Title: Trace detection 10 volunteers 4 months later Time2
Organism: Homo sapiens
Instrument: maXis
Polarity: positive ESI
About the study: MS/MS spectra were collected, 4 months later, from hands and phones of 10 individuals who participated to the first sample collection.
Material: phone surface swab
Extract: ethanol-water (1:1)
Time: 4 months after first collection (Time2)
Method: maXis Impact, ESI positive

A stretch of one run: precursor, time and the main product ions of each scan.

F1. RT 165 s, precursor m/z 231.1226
strong (>30%): 93.069 97.990 107.083 138.181 143.994 149.011 158.060 166.092 167.106 168.108 184.180 211.058 213.111 231.122

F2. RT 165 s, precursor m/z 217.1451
strong (>30%): 109.119 113.102 136.053 143.998 147.074 154.018 157.014 158.070 163.041 171.144 185.012 199.132 207.056 217.143

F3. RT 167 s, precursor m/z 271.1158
strong (>30%): 161.065 271.116
medium (5-30%): 79.926 89.058 165.129 171.076 191.137 192.996 211.089 219.103 230.222 233.069 247.042 258.067

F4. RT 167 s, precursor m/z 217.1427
strong (>30%): 83.084 108.088 129.057 141.092 143.000 152.046 158.068 173.097 183.104 193.082 196.082 199.135 205.093 217.141

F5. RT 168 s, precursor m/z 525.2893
strong (>30%): 525.288
medium (5-30%): 182.052 192.024 219.107 237.109 352.122 411.061
weak (<5%): 137.056 151.034 189.086 343.128 345.299 522.182 523.241

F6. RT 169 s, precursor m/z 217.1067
strong (>30%): 217.108
medium (5-30%): 96.090 100.076 139.071 169.062 173.084 181.081 189.090 189.109 193.001 195.069 196.085 198.119 199.129

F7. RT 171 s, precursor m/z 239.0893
strong (>30%): 239.088
medium (5-30%): 95.053 95.086 126.069 133.087 143.097 149.045 163.071 169.046 177.084 194.112 196.922 202.097 210.033

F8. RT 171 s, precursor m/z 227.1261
strong (>30%): 147.115 209.150 227.126
medium (5-30%): 91.053 93.073 125.059 137.063 143.011 143.109 143.958 161.968 186.067 203.094 208.080

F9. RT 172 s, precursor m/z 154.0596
strong (>30%): 154.059
medium (5-30%): 85.990 93.067 94.061 109.052 109.069 109.100 111.079 123.046 126.971 127.034 144.046 151.037 152.007

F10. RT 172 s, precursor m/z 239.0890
strong (>30%): 239.090
medium (5-30%): 95.046 137.081 154.095 165.088 181.077 182.079 185.110 189.098 219.046 221.131 223.134 230.092 237.057

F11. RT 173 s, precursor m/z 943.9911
strong (>30%): 279.030 302.984 349.993 487.224 489.142 533.163 557.158 563.182 939.914 943.985
medium (5-30%): 399.193 552.007 715.186 811.257

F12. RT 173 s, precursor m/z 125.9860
strong (>30%): 84.045 84.961
medium (5-30%): 115.041

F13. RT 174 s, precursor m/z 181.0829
strong (>30%): 97.970 141.954 159.964 181.085
medium (5-30%): 121.096 137.095 140.960 145.988 153.061 157.064 159.045 163.068 171.066 172.056

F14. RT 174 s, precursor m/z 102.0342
strong (>30%): 79.016 84.962 88.023
medium (5-30%): 84.081 91.026 97.029 100.034
weak (<5%): 80.113

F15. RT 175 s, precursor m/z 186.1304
strong (>30%): 99.063 145.107 163.114 186.130
medium (5-30%): 83.050 99.968 114.979 127.091 139.074 142.994 143.963 144.955 167.103 175.072

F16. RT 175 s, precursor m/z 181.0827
strong (>30%): 98.018 103.076 118.036 121.087 123.042 125.057 135.083 141.090 150.060 153.054 158.968 159.003 171.071 181.080

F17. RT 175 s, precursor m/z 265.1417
strong (>30%): 249.111 265.139
medium (5-30%): 123.116 125.023 146.077 150.131 170.075 177.089 189.090 189.117 193.087 218.099 230.808 243.101

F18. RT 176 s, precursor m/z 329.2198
strong (>30%): 151.075 159.118 173.076 196.046 207.133 243.070 287.083 287.131 299.076 311.129 329.217
medium (5-30%): 140.068 259.165 302.096

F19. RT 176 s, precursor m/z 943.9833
strong (>30%): 247.074 283.061 701.226 943.994
medium (5-30%): 177.052 205.045 282.071 289.093 342.185 392.994 415.009 629.221 733.742 822.143

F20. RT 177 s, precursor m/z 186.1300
strong (>30%): 111.979 125.101 143.995 144.955 145.104 159.013 163.115 167.106 186.131
medium (5-30%): 116.971 117.982 143.961 149.135 169.117

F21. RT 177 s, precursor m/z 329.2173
strong (>30%): 116.966 125.061 151.076 156.109 166.087 189.177 238.105 251.110 274.135 286.025 287.120 311.123 313.194 320.107

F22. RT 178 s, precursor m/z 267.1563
strong (>30%): 267.157
medium (5-30%): 98.984 249.112 264.061
weak (<5%): 99.083 131.085 177.015 230.092 234.058 249.146 250.116 254.099 255.041 256.050

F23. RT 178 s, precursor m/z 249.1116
strong (>30%): 79.049 93.065 129.070 147.110 159.083 187.073 193.057 218.061 219.102 231.053 231.092 231.238 233.173 249.115

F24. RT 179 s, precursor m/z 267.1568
strong (>30%): 267.156
medium (5-30%): 203.078 249.112 250.114
weak (<5%): 107.083 113.134 169.129 187.079 203.148 209.048 219.108 231.132 236.090 261.126

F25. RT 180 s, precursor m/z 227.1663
strong (>30%): 93.065 95.084 105.066 111.081 114.091 127.109 138.996 143.977 163.104 191.142 209.156 210.158 211.163 227.168

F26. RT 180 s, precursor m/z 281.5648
strong (>30%): 89.058 112.080 147.081 181.045 187.119 222.061 223.085 224.133 234.161 245.145 264.090 269.058 270.058 271.056

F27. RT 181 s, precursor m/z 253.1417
strong (>30%): 97.102 207.096 253.143
medium (5-30%): 127.146 146.067 166.074 195.102 200.060 211.988 213.023 217.122 219.202 222.099 234.999

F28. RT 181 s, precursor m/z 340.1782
strong (>30%): 340.177
medium (5-30%): 89.057 93.077 121.065 143.090 155.092 177.118 180.068 182.049 188.122 199.076 240.090 312.117 329.096

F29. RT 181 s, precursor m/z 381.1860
strong (>30%): 103.052 121.093 181.046 207.050 225.117 249.092 259.165 271.119 296.198 314.658 336.159 341.100 359.080 381.188

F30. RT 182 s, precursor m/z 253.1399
strong (>30%): 253.142
medium (5-30%): 113.970 114.091 131.955 149.133 193.089 201.984 209.117 210.114 213.099 217.079 219.058 228.983 251.293

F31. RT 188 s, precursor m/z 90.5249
strong (>30%): 79.016 81.519 88.025

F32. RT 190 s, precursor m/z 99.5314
strong (>30%): 79.018 79.997 83.084 97.005 97.025

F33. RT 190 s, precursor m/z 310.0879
strong (>30%): 161.062 174.971 189.087 209.081 237.093 239.130 248.069 253.135 254.108 256.104 271.066 279.127 293.169 310.088

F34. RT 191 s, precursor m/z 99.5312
strong (>30%): 82.021 83.082 87.004 88.004 88.021 89.002 91.032
medium (5-30%): 96.127

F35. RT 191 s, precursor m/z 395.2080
strong (>30%): 395.202
medium (5-30%): 87.045 89.058 124.083 127.074 144.076 188.106 207.105 232.134 333.166 348.019 368.222 384.733 393.192

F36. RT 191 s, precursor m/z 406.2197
strong (>30%): 406.217
medium (5-30%): 89.058 133.086 155.094 166.056 166.097 180.082 181.049 188.100 196.077 221.145 320.171 403.711 404.203

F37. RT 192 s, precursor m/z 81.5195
strong (>30%): 79.021
medium (5-30%): 76.898

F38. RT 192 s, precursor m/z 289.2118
strong (>30%): 170.154 211.089 289.214
medium (5-30%): 153.096 167.142 171.105 179.065 179.118 195.133 208.086 208.140 212.098 227.061 271.073

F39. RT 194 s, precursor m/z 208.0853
strong (>30%): 91.034 99.045 107.086 125.093 125.984 131.029 135.089 137.091 141.043 146.031 183.034 189.117 192.093 195.086

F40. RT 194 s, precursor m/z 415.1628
strong (>30%): 89.058 166.088 245.071 263.081 276.159 415.163
medium (5-30%): 177.115 209.049 243.157 254.143 298.176 377.213 405.152 413.169

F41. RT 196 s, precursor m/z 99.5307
strong (>30%): 79.017

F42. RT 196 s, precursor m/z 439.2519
strong (>30%): 133.086 152.044 166.088 179.153 235.085 265.168 283.171 298.164 299.089 324.104 342.936 369.109 437.332 439.250

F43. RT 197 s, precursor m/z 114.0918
strong (>30%): 114.091
medium (5-30%): 100.028

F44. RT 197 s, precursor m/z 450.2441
strong (>30%): 221.137 450.241
medium (5-30%): 107.054 133.085 155.095 168.953 182.049 211.119 233.979 251.122 290.054 333.130 439.253 439.758

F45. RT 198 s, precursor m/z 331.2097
strong (>30%): 331.209
medium (5-30%): 112.074 137.014 215.111 263.104 269.084 279.227 290.984 291.082 299.132 300.057 311.014 327.048 329.677

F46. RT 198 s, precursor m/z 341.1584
strong (>30%): 135.043 153.101 171.149 243.141 247.064 258.083 272.116 275.144 285.124 294.215 303.140 337.076 339.171 339.356

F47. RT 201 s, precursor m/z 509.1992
strong (>30%): 181.050 199.059 343.098
medium (5-30%): 182.052 262.137 270.975 300.060 321.126 329.244 344.124 358.074 486.232 487.238 503.283

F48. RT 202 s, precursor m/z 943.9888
strong (>30%): 181.041 325.097 331.110 361.203 387.201 389.157 419.228 420.036 581.690 587.122 619.172 682.065 712.592 943.995

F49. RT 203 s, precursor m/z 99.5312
strong (>30%): 79.995 80.993 97.006
medium (5-30%): 79.936 82.014

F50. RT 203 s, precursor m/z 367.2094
strong (>30%): 251.124 365.197 367.209
medium (5-30%): 121.028 166.087 167.078 208.022 255.210 257.131 275.201 277.149 339.096 364.854 365.120

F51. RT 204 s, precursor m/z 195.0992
strong (>30%): 190.227 195.099
medium (5-30%): 105.064 121.104 133.073 134.939 159.068 164.033 168.075 170.975 178.121 179.116 186.037 186.081

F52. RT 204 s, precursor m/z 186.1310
strong (>30%): 145.100 163.114 164.118 186.132
medium (5-30%): 97.990 99.063 103.059 125.988 143.956 167.013 168.088 169.091 176.073 181.122

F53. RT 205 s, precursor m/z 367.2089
strong (>30%): 251.126 252.124 307.194 309.165 349.165 351.170 365.148 365.189 367.208
medium (5-30%): 167.065 173.105 185.123 210.117 237.005

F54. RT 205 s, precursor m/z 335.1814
strong (>30%): 335.182
medium (5-30%): 143.104 151.037 217.159 220.078 221.131 225.075 253.142 254.067 277.221 288.143 314.125 319.189 327.153

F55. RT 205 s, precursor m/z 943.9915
strong (>30%): 137.063 167.068 266.057 295.028 309.111 333.177 343.072 394.155 395.159 430.084 470.920 605.628 801.277 943.997

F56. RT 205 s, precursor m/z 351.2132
strong (>30%): 351.214
medium (5-30%): 80.952 93.048 169.083 251.122 252.016 259.094 272.017 277.102 278.090 294.133 310.218 317.102 349.201

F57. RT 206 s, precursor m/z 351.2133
strong (>30%): 235.094 351.217
medium (5-30%): 109.096 123.039 175.029 187.027 211.099 219.096 234.161 270.124 281.159 285.063 289.106 333.154

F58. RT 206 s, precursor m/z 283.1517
strong (>30%): 89.055 95.048 107.085 133.059 151.108 169.140 175.066 203.148 203.998 204.088 257.083 265.139 281.126 283.155

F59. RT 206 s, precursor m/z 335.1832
strong (>30%): 221.082 335.184
medium (5-30%): 95.088 108.051 165.052 167.076 209.143 229.034 243.083 263.075 284.071 295.137 326.078 333.167

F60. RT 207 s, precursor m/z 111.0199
strong (>30%): 79.019 87.001 88.024 92.950 100.011 100.956 102.034 108.019
medium (5-30%): 81.935

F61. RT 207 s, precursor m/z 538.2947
strong (>30%): 102.072 133.087 155.105 221.140 236.950 243.157 312.227 432.680 446.209 515.085 530.786 536.277 536.346 538.288

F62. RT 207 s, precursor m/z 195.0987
strong (>30%): 136.072 167.112 177.015 193.060 195.101
medium (5-30%): 125.028 135.965 153.128 172.974 175.095 177.156 184.077 190.011

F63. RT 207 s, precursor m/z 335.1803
strong (>30%): 95.048 109.111 126.094 129.059 167.107 168.073 258.083 296.130 301.151 314.090 315.159 317.166 326.157 333.170

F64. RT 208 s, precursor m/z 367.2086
strong (>30%): 207.068 365.138 365.191 365.241 367.208
medium (5-30%): 117.089 144.044 155.102 165.057 189.000 192.071 286.147 321.169 359.152

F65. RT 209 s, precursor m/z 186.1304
strong (>30%): 127.095 145.105 163.116 186.129
medium (5-30%): 84.963 89.045 91.057 135.085 143.991 149.092 157.978 161.965 164.026 169.126

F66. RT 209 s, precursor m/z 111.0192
strong (>30%): 79.016 87.002 88.006 91.013 97.031 99.012 100.012 104.000 111.019
medium (5-30%): 89.996 101.882 105.949

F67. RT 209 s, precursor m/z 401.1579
strong (>30%): 97.064 105.035 105.076 166.089 209.115 211.067 229.176 256.143 263.059 271.142 327.085 365.235 366.171 401.155

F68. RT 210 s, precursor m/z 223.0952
strong (>30%): 85.062 114.947 135.085 141.954 149.022 150.133 151.008 165.167 194.078 200.096 212.107 214.108 221.072 223.093

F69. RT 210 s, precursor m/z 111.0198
strong (>30%): 81.009 88.019 92.064 100.010
medium (5-30%): 87.006 91.030 95.129 97.012 97.031 99.009 100.028

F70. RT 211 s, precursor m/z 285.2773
strong (>30%): 119.085 127.074 128.117 151.042 154.859 173.147 181.159 193.084 217.042 242.159 244.999 256.118 258.093 269.166

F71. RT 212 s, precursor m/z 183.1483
strong (>30%): 97.968 98.995 109.100 141.958 144.977 148.068 151.065 155.117 156.137 159.976 160.078 172.072 183.150
medium (5-30%): 107.083

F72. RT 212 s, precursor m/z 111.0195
strong (>30%): 88.006 97.031 98.962 98.997 100.016
medium (5-30%): 100.967

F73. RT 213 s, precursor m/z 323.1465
strong (>30%): 323.146
medium (5-30%): 157.101 177.084 181.097 197.090 203.015 217.966 241.116 261.197 265.138 280.948 305.751 321.137 321.215

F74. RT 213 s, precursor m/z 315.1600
strong (>30%): 107.047 110.075 117.050 149.059 167.032 178.041 211.088 221.119 226.023 227.131 256.120 257.073 279.141 315.163

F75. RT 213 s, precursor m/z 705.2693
strong (>30%): 181.051 182.054
medium (5-30%): 133.084 155.070 199.062 203.035 289.096 304.086 315.092 384.206 393.231 469.147 489.221 593.441

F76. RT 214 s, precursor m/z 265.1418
strong (>30%): 95.080 152.085 156.060 161.060 167.096 172.971 181.087 213.078 220.111 221.148 225.093 232.089 234.058 249.070

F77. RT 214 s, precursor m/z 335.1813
strong (>30%): 121.107 175.106 181.049 184.080 225.018 229.055 265.126 274.135 278.147 278.791 317.178 319.182 333.152 335.180

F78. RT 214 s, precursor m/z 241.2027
strong (>30%): 241.204
medium (5-30%): 107.085 156.999 181.081 183.098 194.048 202.018 203.129 207.145 211.114 222.100 225.105 229.106 239.176

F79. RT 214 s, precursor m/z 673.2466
strong (>30%): 151.038 181.049 249.093 313.092 343.104 345.166 670.366 671.377
medium (5-30%): 199.058 221.146 295.089 296.054 395.238 457.176

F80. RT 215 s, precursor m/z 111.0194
strong (>30%): 77.998 79.015 87.004 88.021 89.000 91.007 97.013 97.994 99.012 100.018 100.060 101.010 109.017 111.023

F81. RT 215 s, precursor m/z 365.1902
strong (>30%): 111.084 165.088 198.997 231.164 246.142 319.257 319.872 331.150 333.127 345.136 345.212 363.047 363.175 365.192

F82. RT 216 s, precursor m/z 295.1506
strong (>30%): 121.104 125.019 135.059 145.104 211.134 213.038 235.045 235.097 237.112 257.134 259.110 261.100 279.120 283.175

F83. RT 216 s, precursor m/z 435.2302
strong (>30%): 89.058 133.064 133.084 134.087 167.068 199.126 235.131 239.090 267.119 329.136 366.056 385.886 398.201 433.229

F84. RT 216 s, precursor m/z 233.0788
strong (>30%): 133.103 155.142 156.892 158.980 165.067 172.064 187.104 191.021 197.112 211.088 212.072 215.100 221.104 230.089

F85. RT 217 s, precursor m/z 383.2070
strong (>30%): 127.045 146.089 182.119 233.066 259.120 283.155 284.160 307.197 353.213 381.226
medium (5-30%): 269.179 302.118 347.240 349.245

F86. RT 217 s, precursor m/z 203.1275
strong (>30%): 97.102 139.111 185.116 191.093 203.126
medium (5-30%): 85.066 121.100 127.041 145.058 159.060 164.061 184.072 200.099 201.080

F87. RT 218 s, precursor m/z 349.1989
strong (>30%): 114.065 147.122 163.114 167.070 222.094 233.091 261.136 267.103 280.818 340.174 349.204
medium (5-30%): 184.074 194.106 217.943

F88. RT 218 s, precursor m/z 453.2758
strong (>30%): 102.072 109.059 124.077 133.087 150.063 222.135 243.135 249.171 263.121 295.164 353.206 414.259 447.244 451.235

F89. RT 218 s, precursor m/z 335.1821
strong (>30%): 335.182
medium (5-30%): 95.086 137.021 144.049 155.108 195.181 241.067 256.085 277.119 279.160 291.082 300.198 303.112 328.172

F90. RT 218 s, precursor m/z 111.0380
strong (>30%): 78.000 79.028 87.002 88.020 90.007 96.012 97.009 97.998 100.012 109.030
medium (5-30%): 106.033

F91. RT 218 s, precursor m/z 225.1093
strong (>30%): 165.090 225.110
medium (5-30%): 107.050 133.105 137.102 162.003 176.073 179.106 183.961 184.961 184.985 192.142 197.121 206.086
